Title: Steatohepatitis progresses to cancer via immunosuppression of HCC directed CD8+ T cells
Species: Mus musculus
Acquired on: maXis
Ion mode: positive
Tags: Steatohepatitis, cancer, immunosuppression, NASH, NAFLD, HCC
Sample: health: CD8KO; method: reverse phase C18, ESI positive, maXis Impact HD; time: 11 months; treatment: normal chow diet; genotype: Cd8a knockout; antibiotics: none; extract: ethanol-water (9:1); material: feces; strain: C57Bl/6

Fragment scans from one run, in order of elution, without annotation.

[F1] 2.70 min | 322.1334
86.0941 : 460
102.0920 : 369
132.0118 : 273
139.0971 : 307
146.0628 : 256
185.0817 : 398
190.1276 : 290
192.0715 : 307
195.0842 : 324
202.1095 : 330
204.1005 : 324
212.1086 : 261
223.1340 : 460
241.0399 : 347
256.8271 : 352
258.1190 : 250
258.2072 : 279
266.1404 : 352
275.0544 : 301
275.1088 : 392
275.1430 : 403
298.7858 : 250
300.1422 : 290
305.1078 : 398
320.1459 : 341
320.1842 : 483
320.2079 : 290
322.1358 : 1000

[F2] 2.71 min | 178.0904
76.0212 : 215
90.0052 : 133
96.0451 : 94
104.9985 : 86
108.0407 : 137
110.0739 : 146
112.9928 : 94
119.0490 : 326
120.0452 : 137
122.0289 : 1000
122.0613 : 120
131.0029 : 99
131.9095 : 172
133.0468 : 86
137.0262 : 129
137.0600 : 798
146.0598 : 202
147.0666 : 86
148.0749 : 352
150.0074 : 107
150.0910 : 142
154.1236 : 124
157.0912 : 215
164.0396 : 129
164.1127 : 189
174.0551 : 124
176.1063 : 434
178.0873 : 258

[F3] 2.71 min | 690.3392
116.0709 : 76
182.0608 : 85
213.1253 : 1000
214.1245 : 101
230.0867 : 67
248.0957 : 149
267.1100 : 56
301.1240 : 93
319.1292 : 58
329.1144 : 124
347.1299 : 99
348.1489 : 55
394.1820 : 63
425.1961 : 68
478.2288 : 72
606.2969 : 57
607.2858 : 51
636.3042 : 84
670.1963 : 51
672.3212 : 114
673.3174 : 56
687.2978 : 55
687.3203 : 68
687.3445 : 71
688.2886 : 60
688.3210 : 76
688.3740 : 104
690.3391 : 446

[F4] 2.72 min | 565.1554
156.0740 : 141
167.0705 : 125
177.0566 : 122
223.0316 : 181
271.0502 : 181
295.0597 : 184
325.0766 : 122
337.0694 : 130
339.0627 : 116
363.0810 : 115
379.0774 : 115
391.0796 : 148
401.0960 : 241
402.0984 : 125
409.0948 : 135
419.1096 : 118
427.1088 : 286
481.1147 : 142
493.1136 : 144
511.1222 : 141
544.2911 : 127
547.1498 : 318
548.1623 : 120
562.2126 : 203
562.2487 : 155
562.2853 : 163
563.2507 : 253
565.1565 : 1000

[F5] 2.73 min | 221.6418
79.0522 : 29
84.0844 : 28
85.1011 : 34
95.0877 : 29
100.0740 : 66
107.0498 : 1000
109.0699 : 39
112.0738 : 27
120.0823 : 97
123.0461 : 51
124.0757 : 27
129.0605 : 46
137.0632 : 26
149.0604 : 41
150.0650 : 57
151.1123 : 29
175.0764 : 25
188.0710 : 29
192.0884 : 28
196.0551 : 31
201.0730 : 38
201.1378 : 53
204.1201 : 30
204.9975 : 26
205.1335 : 40
206.1202 : 330
207.1202 : 39
213.0990 : 44

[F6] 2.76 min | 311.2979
86.0967 : 530
105.0579 : 200
120.0832 : 259
122.0269 : 335
126.0578 : 427
148.0377 : 303
163.1474 : 292
167.1500 : 287
182.1255 : 227
183.0904 : 303
188.0744 : 276
195.0813 : 249
219.0854 : 270
223.0864 : 216
225.1132 : 254
247.0914 : 303
249.1024 : 622
264.1873 : 276
265.2541 : 730
266.2583 : 233
285.2772 : 270
292.1072 : 243
292.1265 : 341
293.1214 : 243
295.1254 : 243
301.6802 : 227
309.1853 : 595
311.2971 : 1000

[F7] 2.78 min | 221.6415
78.0323 : 72
93.0724 : 111
95.0829 : 72
100.0772 : 91
104.0508 : 186
106.9052 : 81
107.0493 : 1000
110.0712 : 75
121.0641 : 241
122.0934 : 101
133.0318 : 78
149.0613 : 264
150.0584 : 218
159.9725 : 107
161.1076 : 91
164.9865 : 75
172.0648 : 85
174.1074 : 91
177.1484 : 111
182.9714 : 101
187.0834 : 98
194.0326 : 98
199.1474 : 78
204.1416 : 88
206.0251 : 98
206.0826 : 81
206.1192 : 521
220.0774 : 140

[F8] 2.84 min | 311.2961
81.0711 : 283
86.0919 : 328
109.1014 : 424
110.0730 : 212
131.0731 : 237
135.1163 : 354
139.1213 : 278
150.0922 : 313
152.0605 : 237
163.1482 : 258
172.1124 : 318
175.1251 : 258
206.0961 : 288
224.1471 : 217
247.2158 : 227
247.2428 : 424
250.0823 : 232
265.1046 : 247
265.2504 : 318
266.2576 : 252
269.2480 : 222
287.1483 : 379
292.1519 : 288
293.1085 : 232
309.1614 : 470
309.2220 : 237
309.2843 : 348
311.3003 : 1000

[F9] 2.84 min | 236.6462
86.9893 : 92
107.0492 : 1000
114.0661 : 95
124.0842 : 134
133.0771 : 138
133.1034 : 184
135.0737 : 113
135.1214 : 134
137.0614 : 470
138.0594 : 166
139.0286 : 92
152.1444 : 95
176.1027 : 106
176.1484 : 102
177.1067 : 99
180.0893 : 120
186.1058 : 106
189.1083 : 106
193.1484 : 92
195.1357 : 127
202.1415 : 159
205.0793 : 124
213.1134 : 127
214.1464 : 124
215.0740 : 170
228.1683 : 191
229.1284 : 106
235.0995 : 106

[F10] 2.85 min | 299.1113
96.0809 : 21
107.0478 : 69
122.0952 : 25
149.0110 : 21
156.1082 : 23
174.1075 : 29
179.0375 : 125
179.1115 : 21
181.0797 : 30
193.0520 : 104
193.1022 : 26
211.1775 : 21
215.0885 : 24
220.0600 : 23
223.1066 : 23
224.1311 : 21
233.2337 : 21
255.1428 : 43
274.1355 : 21
277.1762 : 30
279.1504 : 34
281.1194 : 21
283.1035 : 22
285.1287 : 26
288.8033 : 26
297.1805 : 65
297.2310 : 24
299.1100 : 1000

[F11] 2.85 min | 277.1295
81.0313 : 83
87.0446 : 1000
102.9691 : 78
105.0584 : 244
112.0735 : 71
120.0791 : 71
124.0845 : 92
132.0785 : 76
133.0678 : 76
141.1313 : 92
147.1153 : 71
152.0429 : 85
165.0629 : 81
171.1109 : 76
173.0816 : 111
178.0614 : 131
185.1288 : 83
193.1418 : 83
214.0928 : 99
224.1290 : 90
225.0869 : 88
231.1216 : 115
235.0666 : 74
244.1552 : 74
246.1456 : 101
249.0903 : 78
261.1351 : 113
265.1006 : 76

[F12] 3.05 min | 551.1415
86.0963 : 130
120.0815 : 136
137.0627 : 170
151.0400 : 215
167.0850 : 65
177.0735 : 53
179.0732 : 138
181.0509 : 1000
182.0535 : 183
185.0995 : 62
201.0629 : 56
209.0817 : 62
211.1095 : 63
212.1216 : 63
263.1403 : 59
283.1098 : 51
301.0464 : 51
323.1588 : 67
338.1337 : 56
370.1830 : 52
377.2298 : 72
534.2535 : 51
543.7596 : 53
548.2772 : 85
548.3122 : 138
549.2005 : 60
549.2719 : 145
549.3228 : 124

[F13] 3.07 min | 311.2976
83.0835 : 211
95.0859 : 260
107.0819 : 256
109.1017 : 234
111.0821 : 247
123.1160 : 211
136.0826 : 242
147.0764 : 251
149.1337 : 291
151.1226 : 194
162.0462 : 159
163.1468 : 225
167.0735 : 176
175.0787 : 392
188.0698 : 203
213.0292 : 163
245.2239 : 194
247.2424 : 608
258.1550 : 163
265.2517 : 863
266.1888 : 172
267.2581 : 172
291.1416 : 203
292.1282 : 167
292.1858 : 167
309.1351 : 264
309.2058 : 264
311.2980 : 1000

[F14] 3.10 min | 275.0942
86.0951 : 59
113.0953 : 60
119.0790 : 49
120.0801 : 51
123.0412 : 110
126.0557 : 59
127.0797 : 64
136.1119 : 49
137.0309 : 60
139.0406 : 1000
140.0426 : 185
140.0910 : 59
149.0628 : 75
156.0825 : 49
163.0780 : 59
165.0366 : 55
172.0581 : 64
172.1116 : 49
190.0561 : 64
197.0859 : 64
229.0973 : 55
239.1941 : 49
253.0256 : 59
257.1090 : 51
257.1475 : 66
258.0882 : 55
260.1585 : 59
275.0931 : 703

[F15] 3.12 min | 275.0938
107.0516 : 92
123.0244 : 92
123.0429 : 184
130.0956 : 170
133.1152 : 111
135.0920 : 81
139.0408 : 1000
149.0600 : 84
153.0561 : 130
166.0857 : 122
187.0907 : 84
188.0384 : 100
196.1148 : 173
200.1430 : 157
212.0538 : 97
218.8793 : 116
221.1643 : 89
236.0921 : 84
251.2009 : 97
255.1578 : 100
257.1467 : 216
257.1761 : 130
264.0736 : 95
264.1366 : 89
267.1693 : 84
269.0758 : 84
271.1795 : 89
275.0943 : 865

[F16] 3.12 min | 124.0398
78.0357 : 32
124.0399 : 1000

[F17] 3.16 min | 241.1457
84.0817 : 142
86.0933 : 85
97.1015 : 79
111.0783 : 91
114.1066 : 67
115.0664 : 76
121.1043 : 70
133.0653 : 100
138.0941 : 79
139.0807 : 79
140.0052 : 73
144.0716 : 85
145.1380 : 106
157.0905 : 206
159.0868 : 97
164.0531 : 97
167.1067 : 76
171.0727 : 124
174.0694 : 79
177.1282 : 70
195.0413 : 97
195.1405 : 161
196.1274 : 88
199.0997 : 88
218.0816 : 109
223.1343 : 88
225.1431 : 82
241.1457 : 1000

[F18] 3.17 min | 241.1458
84.0813 : 94
88.0222 : 106
89.0722 : 159
116.0631 : 78
121.1005 : 86
125.0600 : 78
127.9991 : 118
131.0674 : 86
147.0253 : 82
149.0600 : 102
157.0843 : 127
158.0982 : 98
162.1183 : 90
170.0643 : 102
173.9524 : 98
175.9628 : 139
179.0901 : 90
182.1246 : 94
192.1067 : 82
195.1415 : 106
200.9770 : 78
203.1109 : 110
203.1337 : 110
210.1357 : 131
219.1074 : 106
220.0612 : 94
234.1017 : 127
241.1469 : 1000

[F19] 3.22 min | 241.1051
111.1220 : 153
130.0328 : 113
130.0973 : 117
132.0840 : 128
150.0848 : 128
151.0995 : 182
157.0533 : 131
167.1087 : 150
172.1153 : 106
174.0990 : 120
176.0437 : 120
176.0658 : 131
194.0832 : 916
195.1546 : 102
196.0945 : 179
198.9870 : 102
199.0954 : 109
201.1204 : 113
207.1388 : 117
208.0853 : 109
215.1262 : 102
215.1518 : 153
216.1141 : 117
218.1292 : 109
219.0662 : 401
220.0816 : 124
230.0819 : 139
241.1058 : 1000

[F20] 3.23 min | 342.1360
86.0953 : 134
91.0529 : 146
107.0525 : 224
117.0737 : 107
120.0791 : 136
137.0634 : 134
147.1174 : 163
169.0818 : 146
180.0908 : 117
183.1242 : 124
184.1198 : 112
197.1378 : 100
201.1210 : 97
212.0514 : 134
215.1359 : 117
219.0646 : 163
240.1316 : 102
243.0476 : 112
249.1376 : 122
280.1875 : 105
280.2061 : 100
285.0755 : 112
323.2096 : 156
325.1145 : 433
340.1371 : 112
340.1891 : 153
340.2154 : 151
342.1359 : 1000

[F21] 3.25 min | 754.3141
166.0531 : 147
166.0881 : 170
174.0659 : 164
184.0740 : 239
192.0889 : 138
224.1092 : 147
251.1219 : 141
273.0774 : 141
297.1280 : 281
298.1277 : 193
337.1129 : 284
338.1287 : 402
339.1348 : 270
341.1664 : 138
355.1097 : 201
369.1454 : 221
370.1666 : 138
460.1874 : 178
478.2006 : 273
510.2236 : 261
532.2055 : 164
574.6304 : 141
599.2226 : 178
648.2737 : 175
722.2996 : 299
723.2810 : 193
752.2960 : 261
754.3111 : 1000

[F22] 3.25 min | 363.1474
121.0642 : 200
123.0451 : 412
132.0823 : 173
137.0605 : 388
143.0893 : 196
149.0610 : 954
157.1073 : 227
159.0710 : 177
167.0732 : 1000
168.0741 : 196
197.1341 : 196
243.1731 : 161
255.1816 : 242
259.1084 : 208
275.1353 : 208
301.1869 : 319
302.1689 : 169
309.2065 : 161
318.0841 : 161
319.1902 : 254
329.1779 : 185
343.1301 : 238
347.1811 : 289
348.1978 : 161
356.2055 : 181
361.0854 : 238
361.2123 : 350
361.2317 : 312

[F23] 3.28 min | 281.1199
86.0976 : 167
107.0490 : 225
108.0485 : 130
111.1150 : 109
133.0680 : 167
145.0658 : 222
146.0884 : 225
154.1215 : 154
159.0611 : 109
161.0639 : 126
171.0852 : 123
186.0989 : 113
187.0802 : 266
196.0514 : 116
196.1360 : 116
203.1883 : 109
208.1405 : 113
218.0936 : 212
236.1765 : 225
241.1037 : 119
262.1286 : 147
263.0837 : 157
263.1023 : 157
265.1286 : 116
271.1309 : 116
272.1654 : 119
279.2203 : 140
281.1201 : 1000

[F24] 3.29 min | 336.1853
105.0704 : 242
119.0858 : 360
120.0852 : 180
133.0629 : 578
137.1381 : 171
148.0776 : 223
161.1312 : 564
168.0780 : 284
179.1473 : 270
181.1113 : 223
197.1534 : 436
200.0676 : 171
202.1265 : 251
205.0955 : 251
215.1644 : 213
218.1053 : 232
223.1492 : 166
256.0798 : 185
262.8424 : 208
281.1186 : 953
282.1208 : 441
303.1858 : 261
306.1529 : 284
316.1418 : 180
319.1550 : 194
334.1738 : 284
334.2050 : 341
336.1856 : 1000

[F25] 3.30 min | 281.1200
78.1011 : 90
81.0642 : 88
85.0657 : 78
86.0968 : 80
93.0691 : 73
107.0497 : 125
112.0882 : 85
123.0468 : 83
132.1072 : 75
133.0654 : 133
133.1037 : 100
136.0337 : 80
137.0618 : 85
141.0698 : 115
144.0491 : 103
147.0798 : 105
160.0854 : 95
161.0614 : 203
173.0475 : 75
187.0782 : 98
222.0746 : 75
223.0603 : 80
261.0394 : 95
261.1622 : 103
263.0562 : 78
263.1034 : 100
279.1786 : 78
281.1215 : 1000

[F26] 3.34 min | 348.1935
123.0467 : 115
147.1113 : 159
158.0929 : 115
173.1029 : 133
173.1255 : 104
174.1048 : 133
175.1305 : 109
178.1659 : 328
181.0517 : 104
225.0986 : 130
242.0812 : 107
255.1435 : 104
267.1756 : 227
268.1912 : 164
284.1247 : 146
286.1937 : 159
287.1126 : 138
304.2061 : 547
305.2162 : 107
328.1942 : 102
330.2668 : 141
331.1930 : 180
332.1974 : 250
333.6635 : 146
340.1054 : 104
346.1740 : 169
346.2048 : 234
348.1957 : 1000

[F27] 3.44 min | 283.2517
83.0723 : 102
85.1042 : 116
107.0845 : 88
113.0611 : 113
121.1022 : 102
156.1391 : 416
158.0400 : 99
178.0589 : 144
182.0670 : 99
182.0973 : 155
190.0570 : 95
193.1307 : 88
198.0925 : 88
198.1597 : 130
201.0949 : 183
203.1194 : 162
215.1774 : 148
218.8333 : 116
223.0620 : 95
224.1296 : 123
229.1359 : 99
236.0477 : 134
237.1733 : 106
237.2283 : 158
246.2331 : 106
264.1443 : 141
264.7437 : 120
283.2534 : 1000

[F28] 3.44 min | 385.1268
116.0549 : 48
120.0809 : 60
131.0861 : 65
137.0627 : 61
149.0621 : 49
150.0689 : 48
161.1013 : 84
173.0847 : 49
181.0492 : 51
222.1131 : 60
245.1215 : 61
253.0422 : 61
262.0499 : 54
265.0944 : 110
268.7068 : 62
297.1119 : 113
315.1306 : 49
329.2141 : 66
341.1171 : 132
347.1617 : 51
351.2254 : 64
368.0889 : 84
369.1994 : 60
374.7218 : 69
383.1291 : 74
383.1996 : 114
383.2317 : 61
385.1267 : 1000

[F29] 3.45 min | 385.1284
84.0829 : 89
86.0956 : 125
107.0483 : 96
133.1046 : 106
137.0652 : 113
167.1119 : 188
201.0555 : 101
219.0717 : 120
222.1260 : 87
225.1553 : 84
231.0824 : 111
237.0972 : 96
237.1169 : 99
271.1632 : 94
297.1096 : 108
323.0859 : 192
335.0573 : 125
339.2012 : 120
348.1955 : 89
349.1725 : 118
366.2312 : 101
370.1314 : 87
378.1988 : 96
379.1036 : 91
382.6525 : 137
383.1918 : 284
383.2458 : 130
385.1271 : 1000

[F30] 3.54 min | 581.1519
86.0956 : 26
130.0647 : 34
130.1059 : 27
137.0604 : 116
137.0980 : 23
151.0005 : 28
151.0404 : 1000
152.0411 : 25
164.0503 : 23
179.0715 : 393
180.0762 : 36
181.0521 : 43
199.1810 : 28
228.1190 : 25
253.0912 : 21
367.1021 : 51
395.0991 : 26
413.1175 : 30
475.1257 : 30
484.9801 : 24
558.2477 : 23
561.2675 : 33
563.1358 : 37
573.9371 : 39
578.3289 : 35
579.1729 : 29
579.2197 : 46
579.3157 : 59

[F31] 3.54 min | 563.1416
120.0823 : 77
127.0389 : 38
137.0596 : 147
151.0403 : 1000
179.0713 : 187
201.1247 : 31
213.0863 : 38
286.1203 : 36
295.1724 : 34
314.1404 : 40
329.1259 : 44
330.1258 : 42
371.1895 : 38
388.1380 : 38
445.1762 : 42
486.1614 : 32
498.2343 : 39
502.2408 : 36
524.7845 : 40
559.9409 : 60
560.1832 : 50
560.2154 : 46
560.2601 : 54
560.2973 : 41
560.3237 : 52
561.2778 : 81
561.3452 : 43
563.1474 : 96

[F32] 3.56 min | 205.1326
102.9700 : 103
119.0458 : 163
123.0854 : 138
126.0497 : 54
131.1123 : 94
132.0529 : 182
137.0967 : 182
147.0468 : 99
147.1193 : 89
162.1315 : 118
168.1057 : 84
178.1333 : 182
180.1258 : 128
181.9790 : 89
183.0609 : 118
183.0737 : 172
185.0341 : 143
186.0226 : 113
191.1424 : 128
193.9480 : 64
194.0429 : 315
202.0947 : 167
203.0454 : 143
205.1351 : 1000

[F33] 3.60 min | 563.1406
110.0716 : 111
120.0824 : 189
129.1059 : 208
136.1141 : 122
137.0612 : 347
151.0399 : 1000
152.0441 : 181
153.0544 : 118
161.0624 : 134
164.0433 : 105
179.0728 : 611
180.0754 : 156
180.1022 : 99
193.0889 : 105
269.1335 : 126
359.0927 : 101
359.1486 : 141
489.1149 : 105
543.2794 : 143
554.7580 : 103
554.9067 : 99
558.6000 : 101
559.7514 : 101
560.0097 : 113
560.3129 : 143
561.2385 : 198
561.3495 : 137
563.1373 : 174

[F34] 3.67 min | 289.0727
95.0480 : 122
117.0391 : 135
123.0422 : 315
139.0389 : 374
143.0944 : 131
147.0861 : 252
151.0382 : 410
151.1973 : 149
159.1195 : 144
166.0626 : 135
167.1169 : 149
169.8467 : 158
179.0378 : 176
183.0837 : 140
195.0327 : 153
197.1264 : 153
198.1184 : 171
203.0359 : 162
218.1623 : 126
235.0673 : 185
256.0626 : 189
267.1078 : 171
273.1822 : 158
276.1238 : 126
284.1181 : 131
286.9635 : 135
287.1859 : 225
289.0684 : 1000

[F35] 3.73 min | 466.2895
86.0948 : 62
95.0859 : 72
110.0745 : 145
137.0585 : 121
150.0559 : 112
156.0794 : 89
168.1100 : 59
213.1253 : 59
216.1022 : 75
233.1087 : 63
274.2333 : 60
285.1540 : 76
344.1735 : 182
352.2117 : 62
375.1265 : 72
387.1634 : 75
392.2289 : 69
432.2820 : 59
450.2989 : 85
450.8904 : 65
451.2315 : 79
456.2565 : 60
463.2716 : 131
464.1512 : 207
464.2346 : 136
464.2709 : 156
464.6990 : 90
466.2905 : 1000

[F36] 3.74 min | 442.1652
84.0849 : 77
86.0945 : 119
120.0807 : 210
130.0500 : 67
144.0629 : 62
145.0288 : 68
148.0730 : 60
148.1126 : 868
149.1178 : 84
153.1032 : 61
170.0661 : 60
177.0566 : 640
178.0544 : 57
189.0568 : 61
209.0885 : 58
234.1505 : 61
235.1458 : 1000
236.1497 : 89
248.0667 : 102
250.1468 : 78
267.1692 : 122
279.1283 : 68
297.1519 : 95
397.1422 : 58
421.2210 : 68
425.2514 : 64
440.2029 : 78
440.2759 : 157

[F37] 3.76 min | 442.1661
100.0478 : 54
101.0685 : 84
120.0807 : 54
137.0592 : 80
145.0312 : 116
148.1133 : 1000
149.1167 : 105
166.0926 : 52
177.0579 : 306
178.0625 : 59
199.9431 : 49
227.1719 : 78
235.1456 : 707
236.1477 : 101
250.1518 : 61
267.1718 : 155
271.1489 : 52
293.1543 : 51
322.2133 : 62
408.2788 : 57
409.2597 : 52
423.2662 : 57
426.3010 : 48
433.2421 : 68
439.2646 : 82
440.1828 : 63
440.2316 : 63
440.2867 : 108

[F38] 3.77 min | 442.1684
118.0895 : 122
120.0837 : 101
145.0267 : 111
148.1131 : 1000
149.1181 : 137
155.0876 : 132
159.0926 : 130
177.0567 : 536
185.1338 : 86
193.1362 : 132
217.1366 : 90
235.1459 : 895
236.1641 : 84
267.1737 : 221
279.1647 : 97
305.2064 : 120
322.0959 : 82
357.6513 : 92
361.6705 : 90
408.1282 : 95
423.1436 : 118
425.3149 : 118
425.9410 : 84
428.2019 : 86
439.3036 : 86
439.7426 : 84
440.1902 : 95
440.2783 : 544

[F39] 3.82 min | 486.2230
86.0967 : 88
138.0920 : 75
156.0778 : 202
177.0586 : 98
182.0799 : 112
183.0811 : 88
227.0971 : 76
233.1629 : 82
261.1634 : 79
289.1153 : 82
304.1206 : 105
313.1908 : 91
345.1476 : 167
349.1402 : 405
363.1598 : 75
374.2452 : 84
439.1959 : 86
467.2206 : 76
468.2849 : 104
470.2330 : 102
470.3075 : 85
483.1935 : 105
483.2487 : 255
483.3207 : 88
483.7418 : 75
484.2156 : 158
484.3055 : 1000
486.2257 : 264

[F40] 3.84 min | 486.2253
86.0950 : 99
105.9684 : 66
119.0847 : 87
121.0654 : 66
145.1024 : 72
151.0420 : 80
153.0917 : 63
166.0913 : 76
168.0665 : 90
182.1110 : 81
231.1459 : 75
250.1293 : 66
255.1155 : 72
259.2179 : 67
272.1445 : 78
292.1157 : 75
345.1460 : 243
346.1530 : 69
349.1412 : 165
350.1413 : 64
398.1554 : 75
438.2962 : 67
442.2848 : 83
483.2159 : 102
483.2834 : 99
484.2381 : 112
484.3057 : 1000
486.2232 : 255

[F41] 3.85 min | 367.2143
116.0698 : 416
135.1179 : 383
152.0461 : 292
156.0756 : 292
183.0685 : 325
183.1161 : 283
196.0345 : 308
196.1034 : 350
209.1185 : 325
215.1711 : 442
237.1547 : 283
239.1666 : 283
245.1395 : 375
277.1125 : 433
291.1937 : 383
292.1533 : 300
297.1444 : 308
307.1076 : 333
313.0696 : 333
321.2078 : 317
337.2068 : 333
348.1313 : 367
348.2343 : 283
349.2072 : 292
351.0968 : 392
365.1974 : 1000
365.2272 : 575
365.2813 : 958

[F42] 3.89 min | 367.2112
84.0621 : 164
133.1035 : 196
149.0972 : 156
152.9700 : 168
179.1066 : 192
183.1164 : 428
184.1349 : 144
208.1306 : 144
220.0936 : 184
221.1138 : 144
222.1279 : 164
265.1917 : 144
275.1154 : 184
275.1578 : 148
293.1140 : 176
308.1609 : 208
333.1727 : 168
337.1712 : 188
337.2061 : 188
338.1798 : 176
345.1516 : 148
348.1776 : 156
348.2508 : 188
357.1710 : 232
365.1877 : 384
365.2429 : 372
365.2824 : 260
367.2077 : 1000

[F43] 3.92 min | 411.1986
120.0784 : 108
131.0876 : 130
133.1023 : 117
135.0583 : 91
145.0294 : 199
147.0456 : 388
148.0501 : 108
177.0559 : 828
183.0918 : 132
235.0648 : 95
235.1430 : 402
265.1037 : 143
265.1610 : 386
275.1308 : 93
283.1805 : 93
291.1203 : 161
293.1451 : 97
314.0735 : 132
393.1953 : 128
400.7258 : 95
402.7805 : 93
403.6743 : 95
408.2725 : 99
409.1562 : 137
409.1955 : 320
409.2188 : 393
409.2767 : 258
411.1935 : 1000

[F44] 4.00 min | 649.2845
120.0809 : 148
243.1159 : 150
245.1163 : 142
263.0942 : 164
285.1186 : 158
305.1475 : 328
328.1781 : 169
337.1191 : 142
338.1226 : 164
339.1307 : 169
367.2060 : 148
387.1342 : 150
417.1805 : 180
418.1851 : 191
476.1801 : 342
477.1873 : 287
494.1911 : 194
509.2307 : 142
617.2578 : 432
618.2820 : 169
619.2780 : 191
644.0294 : 150
646.3073 : 153
646.3478 : 178
647.2721 : 180
647.3381 : 169
647.3708 : 180
649.2877 : 1000

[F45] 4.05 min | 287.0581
86.0955 : 121
100.0754 : 51
126.0272 : 43
129.1090 : 44
130.0518 : 70
153.0176 : 58
156.0839 : 51
175.1458 : 43
197.0629 : 55
197.1385 : 44
198.0713 : 59
235.0081 : 52
242.0566 : 58
243.0636 : 44
253.0665 : 53
257.2037 : 53
257.2447 : 99
258.2532 : 47
268.7924 : 58
269.2093 : 51
270.0519 : 67
270.1470 : 59
271.2131 : 63
275.2580 : 60
281.1638 : 45
285.0795 : 244
285.2776 : 128
287.0575 : 1000

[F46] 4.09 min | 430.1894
118.0829 : 32
121.0657 : 382
122.0708 : 36
130.0677 : 15
179.0363 : 29
195.1160 : 16
239.1302 : 15
256.0960 : 16
256.1843 : 14
274.1720 : 20
275.2032 : 17
276.1953 : 23
299.0656 : 14
313.1082 : 1000
314.1110 : 182
315.1134 : 28
346.1173 : 16
369.1522 : 18
372.1218 : 17
398.1958 : 14
400.7372 : 22
414.1994 : 19
414.2333 : 38
417.0083 : 16
428.1800 : 38
428.2149 : 36
428.2899 : 24
430.1889 : 28

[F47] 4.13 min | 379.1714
90.0538 : 121
93.0693 : 159
107.0507 : 159
133.1013 : 130
136.0751 : 184
137.0536 : 162
156.1194 : 159
159.1199 : 124
169.1437 : 140
174.0941 : 197
181.1062 : 121
202.1242 : 1000
216.1459 : 225
217.1481 : 171
221.1712 : 127
223.0688 : 127
240.0984 : 149
260.1420 : 124
283.1548 : 136
285.1224 : 190
291.1803 : 130
319.2266 : 117
324.1928 : 124
357.7263 : 121
361.2907 : 203
377.2250 : 343
377.2759 : 124
379.1708 : 625

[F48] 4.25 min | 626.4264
110.0753 : 75
120.0749 : 93
151.0423 : 70
177.1151 : 86
185.1281 : 149
189.0947 : 78
199.1842 : 104
216.1369 : 96
227.1817 : 85
228.1426 : 70
228.1851 : 83
254.1314 : 108
268.1667 : 88
320.1865 : 71
331.0829 : 73
402.1786 : 81
484.2334 : 71
513.3434 : 71
564.3075 : 75
565.2744 : 75
585.9633 : 73
608.4091 : 149
609.4250 : 90
623.2751 : 146
623.3998 : 90
624.2726 : 86
624.3546 : 181
626.4253 : 1000

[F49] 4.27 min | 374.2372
81.0672 : 82
95.0841 : 138
123.1169 : 75
137.0446 : 111
146.1059 : 114
161.0966 : 70
173.0996 : 63
173.1245 : 67
190.1526 : 65
200.1548 : 80
213.1345 : 123
229.1595 : 61
231.1853 : 61
236.1310 : 82
237.1676 : 73
238.1736 : 85
241.1376 : 85
248.2281 : 68
260.1686 : 80
260.1840 : 90
279.2391 : 143
313.2211 : 73
319.2228 : 75
354.2534 : 119
355.2611 : 125
372.1890 : 89
372.2596 : 150
374.2359 : 1000

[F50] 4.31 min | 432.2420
84.0794 : 279
116.0686 : 206
139.1118 : 506
140.0648 : 197
159.1213 : 210
168.0852 : 180
193.1280 : 382
208.1341 : 206
211.1321 : 498
236.1692 : 223
242.1177 : 210
255.1386 : 279
268.1443 : 185
288.1474 : 202
291.1937 : 185
293.2144 : 1000
298.1048 : 189
299.1753 : 193
309.2102 : 258
311.2191 : 335
312.2193 : 202
414.2468 : 210
416.2411 : 416
423.2609 : 180
430.1948 : 245
430.2332 : 468
430.2647 : 395
432.2381 : 820

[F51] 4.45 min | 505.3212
84.0806 : 229
86.0954 : 418
120.0816 : 241
121.1033 : 382
159.1159 : 293
160.1198 : 321
173.1190 : 213
177.1164 : 679
187.1508 : 454
197.1360 : 249
200.1230 : 221
254.1451 : 241
261.1460 : 442
262.1496 : 229
278.1100 : 245
281.1931 : 257
301.1887 : 313
369.2256 : 241
388.2607 : 249
423.2841 : 221
469.3002 : 325
469.3416 : 333
487.3038 : 554
488.3120 : 229
502.3217 : 253
503.2276 : 249
503.3003 : 667
505.3197 : 1000
